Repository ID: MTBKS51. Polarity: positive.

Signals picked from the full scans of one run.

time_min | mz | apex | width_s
4.98 | 721.091 | 4.9e1 | 4
4.98 | 1129.101 | 3.9e1 | 3
4.98 | 413.017 | 3.2e1 | 3
4.98 | 209.071 | 1.0e2 | 6
4.98 | 372.129 | 9.7e1 | 5
4.98 | 529.029 | 7.9e1 | 5
4.98 | 386.141 | 4.6e1 | 6
4.99 | 600.051 | 3.9e1 | 3
4.99 | 650.140 | 3.4e1 | 3
5.00 | 364.065 | 3.8e1 | 3
5.02 | 350.007 | 3.7e1 | 4
5.07 | 182.190 | 9.3e1 | 4
5.07 | 154.987 | 4.4e1 | 4
5.09 | 130.008 | 6.0e1 | 18
5.09 | 191.035 | 4.2e1 | 2
5.11 | 335.060 | 6.8e1 | 5
5.11 | 612.111 | 4.6e1 | 3
5.11 | 207.142 | 3.8e1 | 5
5.12 | 186.957 | 7.5e1 | 17
5.12 | 541.184 | 4.3e1 | 3
5.14 | 317.053 | 4.6e1 | 5
5.15 | 182.977 | 4.3e1 | 7
5.16 | 111.980 | 3.5e1 | 10
5.19 | 237.117 | 3.6e1 | 3
5.21 | 408.107 | 4.9e1 | 4
5.22 | 437.058 | 1.2e2 | 5
5.22 | 518.031 | 1.0e2 | 5
5.22 | 188.109 | 8.7e1 | 5
5.22 | 400.143 | 7.2e1 | 5
5.22 | 124.112 | 7.2e1 | 4
5.22 | 520.025 | 4.1e1 | 3
5.22 | 420.060 | 3.4e1 | 4
5.22 | 238.093 | 6.8e1 | 6
5.24 | 105.032 | 3.8e1 | 2
5.24 | 182.972 | 3.3e1 | 4
5.27 | 472.159 | 4.2e1 | 4
5.27 | 263.974 | 3.8e1 | 3
5.27 | 807.273 | 3.4e1 | 7
5.27 | 149.045 | 3.2e1 | 4
5.27 | 154.988 | 4.6e1 | 9
5.31 | 128.951 | 7.8e1 | 32
5.31 | 154.985 | 4.1e1 | 4
5.32 | 747.324 | 3.6e1 | 5
5.33 | 839.331 | 4.7e1 | 7
5.33 | 335.060 | 5.0e1 | 6
5.36 | 102.015 | 5.0e1 | 13
5.39 | 502.167 | 8.0e1 | 6
5.41 | 593.180 | 1.0e2 | 6
5.41 | 693.111 | 3.4e1 | 4
5.42 | 207.065 | 1.2e2 | 7
5.42 | 610.213 | 8.2e1 | 5
5.42 | 578.171 | 3.5e1 | 3
5.43 | 111.984 | 4.4e1 | 21
5.43 | 465.095 | 3.6e1 | 5
5.43 | 1223.308 | 3.2e1 | 4
5.44 | 624.226 | 7.5e1 | 4
5.44 | 692.108 | 4.7e1 | 5
5.44 | 615.165 | 4.5e1 | 5
5.45 | 631.150 | 3.5e1 | 9
5.45 | 662.276 | 4.2e1 | 3
5.46 | 631.139 | 4.2e1 | 4
5.51 | 624.227 | 5.4e1 | 4
5.53 | 647.130 | 3.7e1 | 11
5.57 | 128.953 | 7.9e1 | 8
5.59 | 130.008 | 6.9e1 | 26
5.59 | 102.014 | 4.1e1 | 10
5.62 | 154.988 | 5.6e1 | 15
5.65 | 154.991 | 4.7e1 | 8
5.65 | 182.969 | 3.5e1 | 4
5.70 | 665.280 | 6.8e1 | 8
5.70 | 202.125 | 6.7e1 | 5
5.70 | 130.006 | 5.7e1 | 3
5.70 | 111.983 | 4.0e1 | 30
5.73 | 128.952 | 8.7e1 | 26
5.73 | 666.282 | 3.4e1 | 6
5.74 | 207.065 | 9.4e1 | 7
5.74 | 351.109 | 6.1e1 | 6
5.74 | 309.228 | 5.9e1 | 9
5.74 | 646.100 | 5.5e1 | 7
5.74 | 647.107 | 5.2e1 | 2
5.74 | 809.314 | 5.1e1 | 6
5.74 | 182.973 | 4.5e1 | 9
5.74 | 102.013 | 4.5e1 | 17
5.74 | 593.186 | 3.9e1 | 6
5.75 | 592.175 | 1.2e2 | 7
5.75 | 617.153 | 3.7e1 | 7
5.75 | 603.279 | 5.4e1 | 7
5.77 | 615.178 | 3.3e1 | 7
5.78 | 141.960 | 8.0e1 | 46
5.90 | 252.109 | 9.5e1 | 8
5.90 | 422.124 | 6.2e1 | 4
5.91 | 532.040 | 1.0e2 | 7
5.91 | 138.128 | 6.7e1 | 8
5.92 | 218.103 | 6.2e1 | 7
5.92 | 400.159 | 3.5e1 | 4
5.92 | 115.965 | 3.3e1 | 16
5.92 | 202.127 | 1.0e2 | 8
5.92 | 414.161 | 7.6e1 | 8
5.93 | 128.954 | 6.9e1 | 4
5.93 | 434.075 | 4.1e1 | 5
